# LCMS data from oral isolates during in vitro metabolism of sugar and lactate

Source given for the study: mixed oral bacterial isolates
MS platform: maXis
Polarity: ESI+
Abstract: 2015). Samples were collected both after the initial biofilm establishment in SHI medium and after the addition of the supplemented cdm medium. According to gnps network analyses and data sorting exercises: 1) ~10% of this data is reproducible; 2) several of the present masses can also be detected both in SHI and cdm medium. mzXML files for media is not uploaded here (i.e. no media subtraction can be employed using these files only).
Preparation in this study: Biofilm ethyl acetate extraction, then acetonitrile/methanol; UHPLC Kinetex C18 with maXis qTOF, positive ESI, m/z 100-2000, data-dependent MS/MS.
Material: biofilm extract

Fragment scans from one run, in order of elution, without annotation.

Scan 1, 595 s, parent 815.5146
815.514 100%, 813.624 11%, 813.183 13%, 812.696 10%, 809.154 12%, 785.301 11%, 766.360 10%, 762.096 10%, 723.807 11%, 638.595 10%
633.185 13%, 632.639 11%, 631.158 11%, 617.162 12%, 553.194 11%, 493.910 11%, 482.539 12%, 475.374 12%, 461.876 10%, 422.223 11%
419.178 12%, 408.868 16%, 376.277 11%, 352.356 11%, 325.886 10%, 184.070 65%, 111.115 17%, 107.970 12%

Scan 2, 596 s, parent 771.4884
771.484 100%, 767.352 6%, 761.750 5%, 748.788 10%, 746.339 5%, 745.649 6%, 722.276 5%, 715.771 5%, 669.786 6%, 617.083 5%
602.013 5%, 599.228 6%, 574.879 5%, 543.802 5%, 504.314 5%, 503.064 7%, 495.247 6%, 479.244 6%, 475.218 5%, 444.221 6%
437.735 6%, 398.898 7%, 353.265 6%, 337.217 6%, 292.925 6%, 232.173 5%, 184.074 8%, 150.072 6%

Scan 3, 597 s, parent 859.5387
859.535 100%, 852.257 13%, 822.484 11%, 821.856 9%, 820.727 9%, 819.405 10%, 780.996 8%, 779.745 9%, 727.662 12%, 717.801 9%
709.020 13%, 651.245 9%, 644.006 9%, 624.844 10%, 624.034 8%, 578.367 9%, 530.853 10%, 464.339 8%, 462.266 10%, 460.223 9%
447.849 12%, 400.071 10%, 311.185 9%, 310.315 10%, 280.311 13%, 270.974 12%, 239.126 14%, 66.993 9%

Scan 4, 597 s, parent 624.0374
624.031 4%, 622.029 100%, 558.015 8%, 540.006 13%, 477.985 5%, 475.992 5%, 455.986 4%, 415.971 4%, 413.972 5%, 393.971 6%
351.957 3%

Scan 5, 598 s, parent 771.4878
771.484 100%, 769.470 6%, 731.936 4%, 701.836 4%, 695.414 6%, 685.366 4%, 682.943 4%, 660.777 4%, 636.218 6%, 599.784 4%
570.160 4%, 567.075 4%, 559.029 4%, 528.829 6%, 516.996 5%, 494.242 4%, 419.231 4%, 353.265 4%, 328.835 5%, 264.272 4%
243.122 4%, 236.928 4%, 236.065 4%, 235.997 4%, 226.945 5%, 184.071 4%, 183.011 4%, 174.109 5%

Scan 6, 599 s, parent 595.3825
595.379 100%, 588.211 6%, 582.256 6%, 569.229 5%, 568.260 6%, 568.221 8%, 567.219 15%, 523.227 13%, 521.259 5%, 509.217 7%
507.196 7%, 496.217 5%, 422.191 6%, 414.854 5%, 385.767 5%, 331.174 5%, 314.166 5%, 311.168 5%, 301.144 7%, 290.132 5%
268.979 6%, 252.125 5%, 251.166 5%, 251.117 7%, 236.928 5%, 230.110 5%, 170.155 6%, 127.035 6%

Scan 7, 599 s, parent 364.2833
364.281 100%, 362.394 10%, 362.348 5%, 362.235 6%, 358.985 7%, 349.292 8%, 349.214 8%, 348.158 10%, 333.191 12%, 331.830 7%
327.220 9%, 325.208 11%, 316.878 11%, 316.258 9%, 305.249 9%, 287.237 11%, 275.084 9%, 268.261 6%, 265.138 7%, 260.968 7%
239.154 5%, 233.072 9%, 209.027 12%, 203.176 10%, 198.915 8%, 184.074 9%, 173.094 13%, 169.000 6%

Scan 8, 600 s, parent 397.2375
397.239 100%, 394.735 31%, 384.045 14%, 357.200 12%, 356.222 10%, 350.379 12%, 339.982 10%, 329.243 10%, 327.233 22%, 313.197 11%
303.132 10%, 297.885 17%, 283.277 15%, 279.169 16%, 274.880 11%, 273.130 10%, 271.203 12%, 271.159 12%, 263.120 16%, 262.920 12%
231.173 10%, 229.063 17%, 204.048 14%, 203.145 14%, 172.108 14%, 171.063 14%, 118.127 10%, 117.039 17%

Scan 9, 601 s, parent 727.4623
727.458 100%, 724.948 2%, 695.261 2%, 680.012 2%, 642.367 2%, 624.272 2%, 605.079 2%, 521.990 2%, 508.928 2%, 430.822 2%
427.145 2%, 419.337 2%, 419.185 2%, 407.212 2%, 396.219 2%, 395.938 2%, 378.934 2%, 347.172 2%, 308.278 2%, 290.946 2%
276.113 2%, 274.098 2%, 270.983 2%, 253.084 2%, 249.110 2%, 215.087 2%, 199.086 2%, 164.010 2%

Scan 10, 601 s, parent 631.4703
631.471 10%, 329.237 5%, 328.232 32%, 327.228 100%, 325.224 4%

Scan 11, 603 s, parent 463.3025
463.302 100%, 425.111 13%, 419.920 10%, 412.074 11%, 402.182 12%, 389.195 10%, 387.189 14%, 386.182 72%, 373.868 13%, 370.159 16%
356.143 11%, 353.871 11%, 351.155 11%, 345.178 11%, 344.165 10%, 342.162 12%, 314.911 11%, 313.179 10%, 296.087 10%, 285.146 13%
284.911 10%, 249.091 10%, 223.120 10%, 216.107 13%, 205.920 11%, 157.103 9%, 142.025 10%, 136.111 12%

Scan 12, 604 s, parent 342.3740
342.371 100%, 339.183 5%, 327.231 5%, 324.370 9%, 313.197 4%, 310.305 6%, 298.342 4%, 275.196 4%, 271.200 5%, 264.270 5%
257.874 4%, 231.246 4%, 230.247 12%, 223.129 4%, 219.939 5%, 215.958 6%, 212.232 6%, 205.107 7%, 200.194 4%, 195.873 6%
186.221 5%, 184.071 6%, 180.968 4%, 174.187 5%, 163.073 5%, 159.115 7%, 156.174 6%, 112.925 4%

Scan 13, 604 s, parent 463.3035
463.301 100%, 444.264 4%, 430.176 6%, 421.177 4%, 399.844 4%, 389.203 4%, 387.187 4%, 386.185 13%, 380.342 5%, 345.182 7%
344.184 4%, 291.146 4%, 283.217 4%, 275.114 4%, 252.110 4%, 251.112 7%, 227.116 4%, 225.096 5%, 201.111 5%, 199.099 5%
189.097 5%, 175.100 5%, 168.997 5%, 167.989 5%, 156.075 5%, 147.975 4%, 141.052 5%, 115.005 4%

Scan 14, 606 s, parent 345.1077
345.106 100%, 343.374 7%, 343.235 8%, 342.372 4%, 329.211 2%, 325.208 4%, 290.057 2%, 287.943 5%, 286.309 4%, 284.925 2%
283.171 2%, 265.009 4%, 219.143 4%, 216.956 3%, 203.219 3%, 189.977 3%, 186.920 3%, 182.950 4%, 166.078 3%, 157.138 3%
156.138 25%, 149.130 2%, 148.902 4%, 119.087 4%

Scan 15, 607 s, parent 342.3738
342.373 100%, 340.360 12%, 327.195 13%, 326.213 11%, 324.358 11%, 317.207 7%, 313.193 13%, 306.220 13%, 300.063 9%, 287.328 18%
286.309 12%, 282.173 15%, 263.226 10%, 229.166 15%, 213.235 11%, 208.114 19%, 204.094 7%, 202.221 13%, 194.931 12%, 188.917 17%
184.066 13%, 174.876 12%, 167.083 13%, 163.073 10%, 156.137 77%

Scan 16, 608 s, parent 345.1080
345.106 100%, 343.376 1%, 343.225 2%, 315.738 2%, 305.152 1%, 291.055 1%, 285.207 2%, 284.270 1%, 283.904 1%, 269.224 1%
253.242 1%, 251.106 1%, 243.076 1%, 236.068 2%, 233.951 1%, 229.241 1%, 212.149 1%, 196.880 2%, 195.211 1%, 176.036 1%
174.913 1%, 171.029 1%, 157.140 2%, 156.138 13%, 143.035 2%, 131.007 1%, 109.065 1%, 100.074 1%

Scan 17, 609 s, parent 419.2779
419.275 100%, 398.262 3%, 392.279 3%, 376.760 2%, 369.016 3%, 361.145 2%, 344.895 3%, 340.210 2%, 339.208 3%, 335.181 2%
334.162 2%, 333.164 4%, 323.226 2%, 315.073 3%, 293.134 7%, 250.901 2%, 241.100 2%, 239.157 2%, 232.091 3%, 228.964 3%
216.031 3%, 194.933 3%, 192.078 4%, 184.014 4%, 182.030 2%, 172.085 3%, 162.921 2%, 145.065 3%

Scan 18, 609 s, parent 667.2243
638.630 9%, 622.034 11%, 583.986 8%, 579.244 9%, 491.013 9%, 487.711 9%, 445.002 10%, 386.033 8%, 379.163 9%, 376.250 10%
347.099 20%, 346.267 9%, 346.109 32%, 345.104 100%, 344.226 10%, 344.012 13%, 343.035 11%, 282.856 11%, 272.194 11%, 270.967 10%
269.067 8%, 259.116 10%, 247.928 12%, 216.918 10%, 202.887 9%, 189.958 8%, 184.075 9%, 156.142 9%

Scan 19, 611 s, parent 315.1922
315.194 100%, 313.211 16%, 311.962 5%, 298.290 5%, 297.270 6%, 296.348 5%, 285.066 8%, 275.213 8%, 275.134 6%, 273.934 4%
259.953 7%, 255.257 8%, 234.880 4%, 231.961 11%, 230.889 9%, 201.885 6%, 181.108 7%, 167.034 9%, 157.106 8%, 149.067 9%
117.068 9%, 107.087 7%

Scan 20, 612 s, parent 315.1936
315.192 100%, 313.213 7%, 298.937 5%, 297.126 3%, 283.160 6%, 277.039 7%, 274.293 6%, 273.180 6%, 273.071 5%, 269.861 5%
267.138 6%, 255.041 4%, 249.906 5%, 243.020 5%, 238.081 6%, 212.083 5%, 201.128 7%, 186.906 5%, 149.052 6%, 144.922 3%
123.117 5%

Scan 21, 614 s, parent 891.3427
821.800 5%, 814.604 5%, 777.608 4%, 757.149 6%, 723.449 4%, 696.953 4%, 671.250 5%, 624.030 5%, 623.030 17%, 622.494 4%
622.026 100%, 621.873 5%, 618.008 5%, 579.253 4%, 567.137 5%, 559.019 5%, 539.992 7%, 520.155 4%, 476.177 4%, 473.922 4%
419.191 6%, 394.320 5%, 345.235 4%, 313.264 4%, 272.335 4%, 271.317 14%, 270.315 47%, 226.954 10%

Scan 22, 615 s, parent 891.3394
887.652 7%, 849.030 10%, 841.918 8%, 841.855 8%, 822.279 7%, 810.678 7%, 795.704 7%, 793.718 7%, 702.717 7%, 628.551 9%
624.017 7%, 623.028 43%, 622.026 100%, 604.590 7%, 541.045 7%, 540.010 9%, 509.225 9%, 471.875 11%, 463.872 8%, 457.967 8%
449.881 12%, 427.092 7%, 403.854 7%, 295.133 10%, 271.314 23%, 270.315 53%, 264.173 8%, 148.962 8%

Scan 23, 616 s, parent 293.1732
293.173 100%, 291.268 6%, 276.244 7%, 273.221 11%, 253.055 10%, 251.977 7%, 235.161 6%, 231.909 5%, 212.982 9%, 204.088 7%
181.047 8%, 178.006 7%, 175.018 4%, 166.988 9%, 163.150 4%, 160.981 9%, 151.105 7%, 136.931 16%, 135.112 9%, 131.003 9%
125.955 5%, 119.085 6%, 118.922 9%

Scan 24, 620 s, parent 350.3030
350.301 100%, 348.252 11%, 331.182 12%, 330.194 14%, 329.001 15%, 311.193 10%, 309.216 9%, 305.267 10%, 305.062 10%, 293.996 12%
293.167 11%, 271.921 9%, 264.905 12%, 264.254 8%, 263.078 7%, 261.891 8%, 245.122 11%, 244.854 10%, 234.959 10%, 229.072 11%
227.128 10%, 212.901 7%, 205.061 7%, 200.992 14%, 184.073 15%, 135.015 10%, 125.984 9%, 100.970 9%

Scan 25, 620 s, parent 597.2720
597.269 100%, 595.385 79%, 594.047 14%, 582.246 15%, 579.766 16%, 578.511 13%, 577.421 15%, 575.003 12%, 569.224 13%, 568.230 12%
567.341 12%, 567.227 33%, 548.431 16%, 539.177 13%, 523.240 12%, 521.214 12%, 453.201 13%, 425.181 12%, 416.201 12%, 328.230 12%
327.229 37%, 308.209 12%, 259.001 16%, 254.051 15%, 222.031 13%, 184.163 14%, 167.997 12%, 129.054 12%

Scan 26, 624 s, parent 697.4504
697.442 100%, 693.475 12%, 691.122 10%, 670.198 10%, 667.116 12%, 649.839 10%, 635.827 10%, 630.599 11%, 611.825 11%, 608.246 13%
590.173 10%, 578.143 14%, 565.872 15%, 549.223 11%, 514.469 15%, 506.722 10%, 487.786 10%, 419.162 11%, 413.263 12%, 367.298 10%
355.010 13%, 352.828 14%, 339.077 12%, 338.890 12%, 325.204 10%, 303.999 11%, 255.903 12%, 216.954 13%

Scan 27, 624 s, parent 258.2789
258.279 100%, 256.260 10%, 256.078 19%, 240.899 10%, 235.033 14%, 233.938 11%, 224.102 11%, 223.028 10%, 221.139 9%, 216.148 12%
211.981 14%, 200.194 8%, 192.946 13%, 192.871 12%, 182.124 16%, 135.001 13%, 133.048 12%, 126.949 14%, 117.071 12%

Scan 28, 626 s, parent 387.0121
387.015 24%, 385.260 17%, 363.695 19%, 355.952 18%, 355.025 18%, 331.223 18%, 329.204 17%, 328.233 26%, 327.226 100%, 302.298 17%
286.034 19%, 280.188 17%, 274.929 19%, 268.884 18%, 263.884 19%, 261.891 18%, 257.926 18%, 216.921 21%, 182.971 17%, 172.079 20%
167.995 17%, 164.924 18%, 163.957 17%, 150.101 17%, 136.929 26%, 133.100 28%, 130.060 18%, 107.083 16%

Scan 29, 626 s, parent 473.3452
473.343 100%, 468.186 6%, 455.021 6%, 432.182 7%, 429.299 6%, 428.870 11%, 421.186 5%, 418.783 7%, 416.920 6%, 407.180 8%
406.851 8%, 397.270 8%, 395.087 8%, 327.228 7%, 317.112 6%, 310.014 7%, 302.924 9%, 301.098 6%, 291.153 9%, 283.073 7%
264.843 5%, 230.007 7%, 211.104 8%, 205.127 9%, 191.996 8%, 191.084 7%, 165.971 9%, 116.049 9%

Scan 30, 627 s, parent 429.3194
429.318 100%, 427.316 7%, 418.844 6%, 407.218 6%, 396.093 9%, 389.199 6%, 388.207 6%, 388.026 6%, 387.051 5%, 372.258 5%
371.878 5%, 363.186 7%, 362.883 5%, 352.895 5%, 352.401 7%, 342.898 6%, 320.331 5%, 313.193 5%, 312.958 6%, 302.886 7%
277.954 5%, 269.224 5%, 262.246 5%, 227.173 5%, 226.951 6%, 212.106 5%, 163.114 6%, 107.966 6%

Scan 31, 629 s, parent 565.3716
565.369 100%, 563.333 11%, 544.861 14%, 541.767 10%, 540.837 11%, 520.877 16%, 520.301 14%, 515.025 16%, 511.252 16%, 470.484 20%
451.893 10%, 432.157 14%, 427.330 13%, 425.222 11%, 420.908 12%, 384.947 10%, 327.231 16%, 320.886 12%, 294.173 18%, 292.159 11%
287.146 16%, 276.863 11%, 275.230 11%, 261.112 11%, 224.946 12%, 199.098 10%, 180.891 14%, 111.046 14%

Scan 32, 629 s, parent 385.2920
385.292 100%, 382.869 4%, 370.329 4%, 359.098 4%, 352.323 3%, 345.102 5%, 344.020 3%, 328.234 4%, 327.224 12%, 325.210 3%
324.200 3%, 323.852 4%, 310.305 4%, 308.250 4%, 307.085 3%, 298.276 3%, 287.939 4%, 280.994 5%, 268.030 4%, 265.268 4%
235.093 4%, 234.039 3%, 199.027 4%, 195.937 4%, 172.115 4%, 154.941 4%, 145.080 4%, 114.926 4%

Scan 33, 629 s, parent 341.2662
341.266 100%, 339.276 4%, 339.183 4%, 338.377 3%, 330.725 8%, 314.780 3%, 312.162 9%, 307.088 10%, 304.971 9%, 303.184 7%
297.885 5%, 281.191 8%, 274.929 5%, 256.872 3%, 209.160 7%, 207.100 7%

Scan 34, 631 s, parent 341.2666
341.266 100%, 326.303 6%, 323.204 4%, 321.215 8%, 318.225 4%, 308.027 6%, 299.236 5%, 299.164 5%, 295.194 6%, 289.150 5%
284.200 4%, 283.278 5%, 282.889 5%, 269.074 6%, 268.294 6%, 264.264 7%, 254.244 5%, 251.983 8%, 249.966 5%, 248.815 5%
240.137 6%, 231.110 5%, 214.956 7%, 184.942 6%, 178.892 5%, 171.042 5%, 137.095 5%, 134.999 9%

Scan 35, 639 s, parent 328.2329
328.231 100%, 326.379 12%, 326.209 40%, 326.019 12%, 324.928 9%, 324.218 11%, 323.888 9%, 314.173 10%, 312.307 13%, 311.294 21%
311.189 13%, 309.265 10%, 303.298 16%, 303.052 13%, 296.118 14%, 287.311 24%, 286.308 53%, 285.283 13%, 267.185 9%, 247.896 8%
235.151 10%, 232.862 9%, 208.096 13%, 205.101 11%, 168.139 10%, 156.082 16%, 145.961 12%, 119.089 15%

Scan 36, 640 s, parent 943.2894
928.248 6%, 898.381 6%, 796.400 9%, 701.283 7%, 663.286 7%, 662.021 6%, 644.599 6%, 644.008 17%, 642.983 6%, 639.632 9%
623.134 6%, 603.250 7%, 575.829 7%, 527.155 8%, 468.203 7%, 439.866 7%, 439.178 7%, 386.933 6%, 344.821 8%, 343.227 6%
335.903 6%, 324.277 6%, 323.756 6%, 323.274 32%, 322.268 100%, 311.147 9%, 158.965 8%, 104.988 7%

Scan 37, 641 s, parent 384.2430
384.241 100%, 382.334 20%, 363.270 15%, 362.261 28%, 344.250 16%, 342.258 14%, 340.882 12%, 338.236 73%, 332.252 34%, 327.236 15%
326.234 60%, 324.280 13%, 324.239 10%, 324.214 11%, 323.275 15%, 322.270 17%, 316.718 10%, 310.256 11%, 308.226 37%, 275.150 10%
253.160 13%, 249.186 10%, 248.167 13%, 238.253 11%, 201.111 10%, 181.056 10%, 121.986 11%, 109.000 11%

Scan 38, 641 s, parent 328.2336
328.234 100%, 326.307 11%, 326.278 20%, 325.025 15%, 320.160 13%, 311.291 15%, 311.147 18%, 307.203 23%, 288.321 13%, 287.322 23%
286.312 80%, 285.274 21%, 270.312 14%, 265.258 17%, 216.025 16%, 214.009 20%, 198.013 15%, 119.083 16%

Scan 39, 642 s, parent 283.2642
283.264 100%, 281.168 10%, 267.210 10%, 263.230 11%, 262.169 14%, 253.116 17%, 244.116 15%, 242.254 10%, 219.208 11%, 213.895 16%
177.171 7%, 171.125 12%, 170.101 13%, 168.938 17%, 157.133 10%, 150.060 9%, 135.117 12%, 115.112 14%, 103.080 15%, 96.937 11%

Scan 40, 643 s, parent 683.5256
683.524 73%, 656.161 8%, 638.513 15%, 637.516 28%, 622.567 11%, 487.876 9%, 402.252 9%, 386.240 38%, 385.995 7%, 385.416 8%
385.253 15%, 384.239 52%, 383.255 14%, 382.232 10%, 381.235 10%, 357.251 15%, 356.245 84%, 348.241 8%, 347.239 7%, 341.224 7%
339.238 29%, 338.239 100%, 329.229 8%, 326.237 20%, 323.269 8%, 322.273 8%, 308.230 18%, 147.023 7%

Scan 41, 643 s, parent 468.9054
468.903 100%, 467.184 6%, 463.182 7%, 448.342 7%, 357.247 12%, 356.244 14%, 339.250 7%, 338.235 63%, 336.290 7%, 328.752 6%
328.388 7%, 328.267 17%, 326.235 23%, 322.271 8%, 322.209 6%, 321.743 6%, 320.762 6%, 320.262 12%, 319.763 29%, 319.356 7%
319.262 25%, 308.226 15%, 297.239 7%, 282.281 18%, 238.251 8%, 188.135 6%, 173.076 16%, 165.927 6%

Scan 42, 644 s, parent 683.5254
683.522 49%, 639.526 8%, 638.521 9%, 637.532 11%, 621.576 8%, 619.474 9%, 604.517 10%, 534.404 10%, 482.810 8%, 462.232 8%
425.272 8%, 386.246 20%, 385.238 10%, 384.240 35%, 383.948 10%, 366.239 10%, 357.253 9%, 356.241 31%, 340.234 8%, 339.239 24%
338.235 100%, 336.151 10%, 330.226 12%, 326.241 11%, 322.270 13%, 308.219 9%, 297.209 10%, 276.129 9%

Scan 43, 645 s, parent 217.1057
217.104 100%, 215.163 4%, 212.054 5%, 204.091 5%, 200.025 4%, 196.115 5%, 187.124 5%, 184.033 6%, 179.131 5%, 176.938 5%
174.995 5%, 158.068 4%, 142.075 4%, 126.966 4%

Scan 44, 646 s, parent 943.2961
865.871 4%, 781.808 4%, 769.443 4%, 708.903 4%, 707.812 3%, 645.012 6%, 644.010 23%, 638.725 3%, 628.845 4%, 627.763 3%
591.740 3%, 586.884 4%, 581.986 4%, 548.698 4%, 511.877 3%, 410.843 3%, 323.273 34%, 322.271 100%

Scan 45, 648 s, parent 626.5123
624.167 13%, 624.035 41%, 623.029 78%, 622.032 15%, 565.159 12%, 564.362 10%, 555.143 11%, 553.141 19%, 529.909 12%, 478.216 10%
415.973 11%, 394.956 10%, 390.787 10%, 333.943 18%, 330.279 12%, 330.248 36%, 329.243 95%, 328.238 22%, 327.228 100%, 326.214 14%
325.211 30%, 324.280 13%, 323.275 29%, 322.270 69%, 309.954 11%, 250.916 11%, 204.973 11%, 107.968 10%

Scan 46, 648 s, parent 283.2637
271.131 61%, 268.300 54%, 266.244 67%, 262.046 58%, 253.115 70%, 244.110 56%, 236.922 47%, 229.153 58%, 224.233 48%, 222.188 58%
199.944 100%, 193.156 39%, 149.130 68%, 146.931 65%, 139.001 62%, 127.150 56%, 125.027 63%

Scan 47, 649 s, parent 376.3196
376.316 100%, 374.353 3%, 373.976 3%, 360.903 4%, 359.252 4%, 358.299 3%, 329.904 5%, 329.189 5%, 316.233 2%, 315.186 4%
307.908 5%, 302.817 5%, 294.948 5%, 293.944 3%, 265.122 5%, 264.118 5%, 263.233 3%, 263.181 4%, 230.064 4%, 212.848 5%
204.939 4%, 204.099 4%, 194.086 4%, 181.121 3%, 119.082 4%, 108.036 4%

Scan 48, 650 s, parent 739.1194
739.114 79%, 737.449 13%, 735.855 10%, 646.070 13%, 646.029 10%, 644.007 11%, 559.489 11%, 515.210 10%, 470.855 10%, 441.303 9%
419.033 11%, 403.021 32%, 402.020 13%, 401.020 72%, 371.866 13%, 346.905 10%, 324.200 9%, 322.264 11%, 266.969 9%, 262.929 10%
254.107 11%, 178.883 12%, 174.111 9%, 173.115 37%, 172.116 100%, 135.001 10%, 123.015 14%, 116.052 52%

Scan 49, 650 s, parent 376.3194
376.317 100%, 374.226 5%, 360.162 4%, 348.181 5%, 338.208 4%, 337.287 6%, 337.199 4%, 337.159 5%, 333.137 4%, 332.236 7%
316.223 9%, 309.027 4%, 295.201 4%, 264.154 7%, 263.046 5%, 258.975 4%, 249.928 5%, 249.142 5%, 249.098 5%, 245.059 7%
237.044 6%, 227.827 4%, 213.974 5%, 204.082 4%, 196.835 4%, 170.021 5%, 144.893 7%, 136.930 7%

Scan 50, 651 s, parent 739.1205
739.111 75%, 736.569 10%, 689.789 10%, 687.235 13%, 646.151 10%, 600.530 10%, 488.912 11%, 469.923 10%, 421.043 13%, 420.032 12%
404.034 10%, 403.022 36%, 402.023 20%, 401.019 49%, 400.059 10%, 400.031 11%, 381.328 10%, 296.129 10%, 288.930 11%, 262.920 10%
249.057 13%, 202.995 11%, 184.074 12%, 173.113 19%, 172.115 100%, 118.053 26%, 117.056 10%, 116.052 51%

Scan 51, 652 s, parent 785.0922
785.082 24%, 783.092 14%, 782.563 13%, 781.609 12%, 781.567 14%, 780.502 15%, 772.837 13%, 720.887 11%, 713.899 12%, 701.826 12%
603.534 16%, 583.875 13%, 471.252 16%, 464.893 12%, 448.342 12%, 448.005 17%, 447.007 11%, 445.005 18%, 444.889 12%, 418.291 12%
382.308 14%, 317.030 12%, 289.925 11%, 226.948 11%, 185.074 25%, 184.072 100%, 173.117 13%, 172.113 19%
